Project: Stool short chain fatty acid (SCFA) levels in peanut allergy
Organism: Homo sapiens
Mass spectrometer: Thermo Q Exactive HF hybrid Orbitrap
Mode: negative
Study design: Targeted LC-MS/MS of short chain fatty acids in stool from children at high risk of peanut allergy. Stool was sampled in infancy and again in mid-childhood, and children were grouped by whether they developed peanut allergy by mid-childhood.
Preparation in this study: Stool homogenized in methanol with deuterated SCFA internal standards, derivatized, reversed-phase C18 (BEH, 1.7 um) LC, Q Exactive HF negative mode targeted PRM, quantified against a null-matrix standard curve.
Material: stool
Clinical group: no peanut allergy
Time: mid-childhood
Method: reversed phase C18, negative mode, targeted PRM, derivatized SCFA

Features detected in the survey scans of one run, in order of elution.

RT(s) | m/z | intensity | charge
444 | 286.9695 | 9.4e3 | -
444 | 267.8865 | 7.4e3 | -
444 | 373.1687 | 6.8e3 | -
444 | 154.0134 | 6.4e3 | -
444 | 366.8745 | 9.8e3 | -
444 | 247.8897 | 7.2e3 | -
444 | 259.9090 | 6.6e3 | -
444 | 459.8840 | 7.0e3 | -
444 | 234.1575 | 6.5e3 | -
444 | 243.0869 | 6.4e3 | -
445 | 180.9301 | 9.3e3 | -
445 | 176.8162 | 6.6e3 | -
445 | 356.9405 | 7.0e3 | -
445 | 217.1075 | 6.9e3 | -
445 | 340.0216 | 1.7e4 | -
445 | 293.1253 | 1.5e4 | -
445 | 160.9142 | 1.5e4 | -
445 | 265.9102 | 8.1e3 | -
446 | 342.1458 | 7.0e3 | -
446 | 202.9601 | 8.6e3 | -
446 | 160.9141 | 1.5e4 | -
446 | 168.9191 | 8.7e3 | -
446 | 179.0340 | 7.6e3 | -
446 | 265.1476 | 6.9e3 | -
446 | 238.8894 | 6.9e3 | -
446 | 352.9118 | 6.9e3 | -
447 | 322.1948 | 1.1e4 | -
447 | 169.0495 | 8.1e3 | -
447 | 207.9179 | 6.9e3 | -
447 | 283.0643 | 6.8e3 | -
447 | 219.9494 | 9.2e3 | -
447 | 166.0135 | 2.7e4 | -
447 | 325.0973 | 1.9e4 | -
448 | 178.0248 | 2.4e4 | -
448 | 294.1094 | 1.9e4 | -
448 | 226.0266 | 1.9e4 | -
448 | 373.1687 | 6.8e3 | -
448 | 259.1184 | 2.3e4 | -
448 | 242.8743 | 1.1e4 | -
448 | 389.1791 | 1.0e4 | -
